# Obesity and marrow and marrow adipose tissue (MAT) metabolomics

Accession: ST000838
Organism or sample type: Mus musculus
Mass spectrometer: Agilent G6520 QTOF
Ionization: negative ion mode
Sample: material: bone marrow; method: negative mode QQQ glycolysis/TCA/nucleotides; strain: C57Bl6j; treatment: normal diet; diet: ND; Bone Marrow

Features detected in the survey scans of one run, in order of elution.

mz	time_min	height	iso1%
773.951	5.18	1.5e3	-
772.956	5.18	1.3e3	-
176.011	5.18	1.2e3	-
975.912	5.18	1.0e3	-
1063.950	5.20	3.3e3	-
1121.908	5.20	1.9e3	-
828.915	5.20	1.5e3	-
350.020	5.20	1.3e3	-
310.999	5.21	3.7e3	-
517.951	5.21	1.7e3	-
478.962	5.21	1.4e3	-
497.020	5.21	1.1e3	-
918.952	5.23	4.2e3	27
376.971	5.23	2.5e3	-
305.047	5.23	1.7e3	-
439.059	5.23	1.6e3	-
978.906	5.23	1.5e3	-
917.957	5.25	1.5e3	-
604.994	5.25	1.3e3	-
339.878	5.25	1.2e3	-
974.912	5.26	4.0e3	-
205.947	5.26	1.0e3	-
203.949	5.28	1.6e3	-
1181.863	5.28	1.5e3	-
977.912	5.28	1.0e3	-
368.958	5.30	4.1e3	-
457.996	5.30	2.9e3	-
515.956	5.30	2.7e3	-
1032.870	5.30	2.5e3	30
479.956	5.30	1.8e3	-
311.979	5.30	1.7e3	-
347.889	5.30	1.5e3	-
683.918	5.30	1.3e3	-
327.925	5.30	1.2e3	-
392.999	5.30	1.1e3	-
474.923	5.30	1.0e3	-
523.965	5.31	1.2e3	-
581.928	5.33	1.4e3	-
523.973	5.33	1.4e3	-
370.017	5.33	1.0e3	-
205.020	5.33	1.0e3	-
434.931	5.34	2.9e3	-
221.960	5.34	1.8e3	-
228.053	5.34	1.7e3	-
385.024	5.34	1.4e3	-
387.924	5.34	1.3e3	-
639.887	5.34	1.2e3	-
631.877	5.34	1.1e3	-
416.963	5.34	1.0e3	-
885.874	5.36	4.4e3	26
287.933	5.36	3.5e3	-
428.914	5.36	2.5e3	-
499.039	5.36	1.1e3	-
59.015	5.38	5.3e3	-
476.963	5.38	3.0e3	-
238.027	5.38	2.6e3	-
275.001	5.38	1.1e3	-
1034.868	5.39	3.1e3	27
550.850	5.39	1.2e3	-
240.023	5.39	1.1e3	-
426.917	5.41	3.5e3	-
370.954	5.41	2.0e3	-
353.008	5.41	1.5e3	-
478.959	5.41	1.5e3	-
222.940	5.41	1.4e3	-
1179.863	5.41	1.2e3	-
126.105	5.41	1.1e3	-
1148.784	5.41	1.1e3	-
889.867	5.43	2.7e3	-
575.910	5.43	1.8e3	-
436.925	5.43	1.2e3	-
108.014	5.43	1.1e3	-
1179.675	5.43	1.1e3	-
305.031	5.43	1.1e3	-
1092.824	5.44	2.8e3	-
156.029	5.44	2.0e3	-
288.014	5.44	1.6e3	-
311.981	5.44	1.6e3	-
369.940	5.44	1.6e3	-
494.887	5.44	1.4e3	-
592.873	5.44	1.2e3	-
516.944	5.44	1.0e3	-
742.871	5.46	4.0e3	-
1005.783	5.46	2.9e3	-
1150.779	5.46	1.8e3	-
683.915	5.46	1.4e3	-
145.991	5.46	1.3e3	-
744.869	5.46	1.1e3	-
437.077	5.46	1.0e3	-
221.023	5.48	2.0e3	-
246.983	5.48	1.8e3	-
1090.826	5.48	1.8e3	-
171.030	5.48	1.3e3	-
281.917	5.48	1.2e3	-
442.982	5.48	1.0e3	-
662.954	5.49	1.3e3	-
142.022	5.49	1.3e3	-
949.824	5.49	1.2e3	-
720.912	5.49	1.0e3	-
887.871	5.51	5.3e3	-
492.890	5.51	1.7e3	-
223.021	5.51	1.5e3	-
236.022	5.51	1.3e3	-
393.978	5.51	1.2e3	-
1177.671	5.51	1.0e3	-
681.917	5.53	1.9e3	-
328.007	5.53	1.2e3	-
943.832	5.54	3.2e3	-
345.892	5.54	2.3e3	-
223.023	5.54	1.3e3	-
945.830	5.56	4.2e3	-
181.010	5.56	2.1e3	-
329.966	5.56	2.1e3	-
1152.777	5.56	1.5e3	-
447.879	5.56	1.2e3	-
888.871	5.56	1.2e3	-
410.975	5.58	1.2e3	-
537.915	5.59	3.5e3	-
274.005	5.59	1.7e3	-
633.869	5.59	1.5e3	-
799.830	5.59	1.4e3	-
610.809	5.59	1.0e3	-
267.074	5.61	1.7e3	-
691.829	5.61	1.6e3	-
592.878	5.61	1.5e3	-
263.971	5.61	1.4e3	-
631.873	5.61	1.4e3	-
1003.786	5.63	3.6e3	-
187.044	5.63	1.4e3	-
385.966	5.63	1.2e3	-
573.915	5.64	2.0e3	-
403.850	5.64	1.4e3	-
184.090	5.64	1.3e3	-
370.016	5.64	1.3e3	-
289.930	5.64	1.2e3	-
470.106	5.64	1.2e3	-
1120.696	5.64	1.2e3	-
145.992	5.64	1.0e3	-
655.832	5.66	1.8e3	-
749.789	5.66	1.1e3	-
1148.774	5.66	1.1e3	-
1061.745	5.68	2.7e3	-
1094.823	5.68	1.7e3	-
332.959	5.68	1.2e3	-
1065.740	5.69	1.5e3	-
279.920	5.69	1.5e3	-
947.826	5.71	2.9e3	-
119.052	5.71	1.4e3	-
345.973	5.71	1.3e3	-
684.912	5.73	2.7e3	-
486.873	5.73	2.4e3	-
912.751	5.73	2.1e3	-
1001.788	5.73	2.0e3	-
552.845	5.73	1.3e3	-
222.938	5.73	1.2e3	-
488.869	5.73	1.0e3	-
470.924	5.73	1.0e3	-
405.847	5.74	1.6e3	-
450.959	5.74	1.2e3	-
946.827	5.74	1.1e3	-
1121.697	5.76	2.4e3	-
410.970	5.76	1.4e3	-
301.045	5.76	1.1e3	-
1063.744	5.78	2.4e3	-
184.093	5.78	1.3e3	-
597.871	5.78	1.1e3	-
1119.700	5.79	2.0e3	-
534.922	5.79	1.9e3	-
184.967	5.79	1.8e3	-
176.011	5.79	1.6e3	-
280.981	5.79	1.4e3	-
741.875	5.79	1.3e3	-
134.902	5.79	1.3e3	-
321.931	5.79	1.2e3	-
468.930	5.79	1.1e3	-
689.833	5.79	1.1e3	-
484.876	5.81	2.0e3	-
1181.661	5.81	1.5e3	-
361.921	5.81	1.4e3	-
1122.669	5.81	1.1e3	-
975.705	5.81	1.0e3	-
311.975	5.83	1.1e3	-
796.836	5.84	4.4e3	-
914.746	5.84	4.3e3	-
1123.700	5.84	1.6e3	-
1147.595	5.84	1.1e3	-
857.790	5.84	1.1e3	-
304.943	5.84	1.1e3	-
800.830	5.86	4.5e3	-
858.788	5.86	4.3e3	-
802.827	5.86	1.6e3	-
1007.781	5.86	1.4e3	-
1178.613	5.86	1.3e3	-
973.706	5.86	1.2e3	-
653.833	5.88	5.4e3	-
339.875	5.88	2.9e3	-
216.069	5.88	1.6e3	-
447.883	5.88	1.5e3	-
1181.638	5.88	1.4e3	-
595.874	5.89	5.1e3	-
918.744	5.89	2.3e3	-
1088.627	5.89	1.8e3	-
602.791	5.89	1.8e3	-
274.006	5.89	1.7e3	-
542.836	5.89	1.7e3	-
681.921	5.89	1.5e3	-
958.172	5.89	1.3e3	-
1164.112	5.89	1.2e3	-
546.828	5.89	1.2e3	-
223.023	5.89	1.1e3	-
427.977	5.89	1.1e3	-
768.747	5.89	1.0e3	-
860.785	5.91	2.2e3	-
594.877	5.91	1.4e3	-
710.790	5.91	1.2e3	-
1093.614	5.91	1.0e3	-
185.962	5.93	2.4e3	-
1094.619	5.93	1.3e3	-
263.970	5.93	1.2e3	-
403.934	5.93	1.2e3	-
152.004	5.93	1.0e3	-
854.794	5.94	3.3e3	-
912.749	5.94	2.2e3	-
916.745	5.96	4.0e3	-
972.708	5.96	3.3e3	-
1146.584	5.96	2.6e3	-
1030.667	5.96	2.4e3	-
976.703	5.96	2.3e3	-
251.027	5.96	1.9e3	-
1059.745	5.96	1.4e3	-
341.871	5.96	1.2e3	-
1107.069	5.96	1.1e3	-
650.835	5.96	1.1e3	-
544.832	5.97	2.2e3	-
1105.070	5.97	1.4e3	-
592.882	5.97	1.2e3	-
521.766	5.97	1.1e3	-
797.831	5.97	1.0e3	-
301.046	5.99	1.8e3	-
503.843	5.99	1.0e3	-
827.707	6.01	5.2e3	-
1032.662	6.01	3.1e3	-
1152.579	6.01	2.7e3	-
1034.661	6.01	2.4e3	-
1149.586	6.01	1.9e3	-
958.155	6.01	1.5e3	-
652.835	6.01	1.2e3	-
201.126	6.01	1.2e3	-
1134.076	6.01	1.1e3	-
978.698	6.01	1.1e3	-
390.918	6.02	4.1e3	-
387.926	6.02	1.8e3	-
1177.575	6.02	1.6e3	-
660.751	6.02	1.4e3	-
604.787	6.02	1.3e3	-
773.748	6.02	1.1e3	-
1179.615	6.04	1.8e3	-
886.668	6.04	1.7e3	-
970.711	6.04	1.6e3	-
1154.577	6.04	1.2e3	-
1077.128	6.04	1.2e3	-
278.044	6.04	1.1e3	-
707.798	6.06	4.6e3	-
1148.583	6.06	4.5e3	-
713.789	6.06	2.7e3	-
913.652	6.06	2.1e3	-
1106.062	6.06	1.6e3	-
231.133	6.06	1.2e3	-
600.795	6.06	1.1e3	-
765.756	6.07	3.3e3	-
1119.694	6.07	1.8e3	-
450.875	6.07	1.3e3	-
885.668	6.09	4.9e3	30
771.748	6.09	3.2e3	-
1092.622	6.09	2.5e3	-
221.094	6.09	2.4e3	-
915.651	6.09	2.2e3	-
176.013	6.09	2.1e3	-
959.165	6.09	1.8e3	84
831.703	6.09	1.5e3	-
1164.059	6.09	1.5e3	-
1064.539	6.09	1.3e3	-
859.785	6.09	1.0e3	-
825.709	6.11	4.9e3	-
1150.582	6.11	4.5e3	38
182.970	6.11	4.3e3	-
974.705	6.11	3.6e3	-
1001.586	6.11	3.6e3	-
943.624	6.11	3.3e3	-
829.705	6.11	3.3e3	-
1003.587	6.11	3.2e3	-
945.623	6.11	2.8e3	-
337.878	6.11	2.4e3	-
941.628	6.11	2.3e3	-
1030.652	6.11	2.3e3	-
134.902	6.11	1.9e3	-
662.746	6.11	1.4e3	-
1137.037	6.11	1.2e3	-
505.839	6.11	1.2e3	-
345.091	6.11	1.1e3	-
201.121	6.11	1.1e3	-
823.712	6.12	2.3e3	-
508.834	6.12	2.1e3	-
397.834	6.12	2.0e3	-
1105.054	6.12	2.0e3	-
468.108	6.12	1.7e3	-
1134.042	6.12	1.7e3	-
1104.056	6.12	1.4e3	-
1165.019	6.12	1.3e3	-
1033.646	6.12	1.3e3	-
841.151	6.14	1.9e3	-
515.749	6.14	1.7e3	-
178.047	6.14	1.7e3	-
1106.040	6.14	1.6e3	-
1091.550	6.14	1.6e3	-
1046.999	6.14	1.4e3	-
381.885	6.14	1.2e3	-
626.749	6.14	1.2e3	-
399.831	6.14	1.1e3	-
521.769	6.14	1.0e3	-
883.670	6.16	4.1e3	39
914.643	6.16	2.7e3	-
1089.521	6.16	2.0e3	-
447.883	6.16	1.6e3	-
1036.658	6.16	1.3e3	-
718.709	6.16	1.0e3	-
887.665	6.17	3.5e3	-
1005.582	6.17	1.9e3	-
872.126	6.17	1.7e3	79
445.885	6.17	1.5e3	-
840.152	6.17	1.4e3	-
463.806	6.17	1.4e3	-
1044.008	6.17	1.3e3	-
219.108	6.17	1.2e3	-
379.887	6.17	1.1e3	-
621.748	6.17	1.0e3	-
778.664	6.17	1.0e3	-
618.760	6.19	4.5e3	-
1057.546	6.19	4.4e3	-
1065.536	6.19	3.1e3	-
800.625	6.19	2.4e3	-
178.017	6.19	2.1e3	-
1121.496	6.19	2.1e3	-
889.663	6.19	1.8e3	-
868.127	6.19	1.4e3	-
1067.537	6.19	1.2e3	-
278.117	6.19	1.1e3	-
736.673	6.21	5.5e3	-
676.718	6.21	3.5e3	-
566.793	6.21	3.1e3	-
1060.538	6.21	2.9e3	-
301.051	6.21	2.4e3	-
1045.008	6.21	2.1e3	-
795.631	6.21	2.0e3	-
684.708	6.21	1.7e3	-
842.149	6.21	1.7e3	-
1164.019	6.21	1.7e3	-
947.620	6.21	1.6e3	-
1055.552	6.21	1.5e3	-
251.105	6.21	1.5e3	-
457.791	6.21	1.5e3	-
682.710	6.22	4.7e3	-
740.668	6.22	4.2e3	-
624.751	6.22	3.5e3	-
455.793	6.22	2.4e3	-
870.127	6.22	2.4e3	-
999.576	6.22	2.0e3	-
1146.401	6.22	2.0e3	-
119.051	6.22	1.8e3	-
1058.526	6.22	1.5e3	-
1033.461	6.22	1.4e3	-
1002.571	6.22	1.4e3	-
1107.048	6.22	1.3e3	-
1119.503	6.24	2.8e3	-
916.542	6.24	2.5e3	-
1117.502	6.24	2.2e3	-
1016.021	6.24	2.1e3	-
1015.020	6.24	1.7e3	-
152.004	6.24	1.6e3	-
1073.982	6.24	1.5e3	-
184.095	6.24	1.2e3	-
1072.986	6.24	1.2e3	-
365.138	6.24	1.1e3	-
871.127	6.26	2.5e3	-
1017.021	6.26	2.4e3	-
824.617	6.26	2.1e3	-
173.010	6.26	1.7e3	-
881.674	6.26	1.6e3	-
950.526	6.26	1.6e3	-
1076.984	6.26	1.6e3	-
302.045	6.26	1.4e3	-
1048.003	6.26	1.3e3	-
843.146	6.26	1.1e3	-
477.755	6.27	3.7e3	-
301.880	6.27	3.5e3	-
301.050	6.27	2.5e3	-
752.113	6.27	2.1e3	-
217.120	6.27	2.0e3	-
453.793	6.27	1.8e3	-
1120.491	6.27	1.7e3	-
